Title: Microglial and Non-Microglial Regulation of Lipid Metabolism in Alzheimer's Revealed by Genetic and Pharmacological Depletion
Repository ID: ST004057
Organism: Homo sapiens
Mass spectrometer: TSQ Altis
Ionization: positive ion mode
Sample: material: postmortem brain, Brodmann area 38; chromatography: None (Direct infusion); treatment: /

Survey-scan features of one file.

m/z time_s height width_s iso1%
308.1 19 3.9e5 4 -
547.4 19 3.7e5 5 -
329.2 19 3.7e5 3 -
531.3 19 3.5e5 4 -
574.1 19 2.5e5 5 -
443.2 19 2.4e5 4 14
478.2 19 2.1e5 5 -
352.2 19 2.0e5 3 -
577.1 19 1.8e5 6 -
428.3 19 1.6e5 3 -
421.2 20 1.1e6 3 14
389.2 20 8.2e5 2 -
295.1 20 7.6e5 3 -
496.2 20 4.6e5 3 28
552.2 20 3.6e5 4 -
390.2 20 3.6e5 2 -
248.1 20 3.0e5 3 -
434.1 20 2.9e5 4 22
346.1 20 2.4e5 3 -
294.2 20 2.4e5 3 -
487.3 20 2.2e5 6 -
528.3 20 2.2e5 3 -
335.1 20 2.0e5 3 -
410.1 20 1.5e5 4 -
334.2 20 1.1e5 3 -
270.2 21 2.5e6 2 -
271.1 21 1.9e6 2 20
269.1 21 1.8e6 2 -
273.1 21 1.6e6 3 -
289.1 21 1.4e6 3 6
381.3 21 8.2e5 3 -
567.4 21 7.9e5 5 29
459.3 21 6.2e5 3 -
503.3 21 5.7e5 4 -
355.1 21 3.8e5 3 -
460.3 21 3.8e5 3 -
463.3 21 3.6e5 5 45
566.6 21 2.8e5 3 -
461.2 21 2.7e5 6 -
318.2 21 2.2e5 4 -
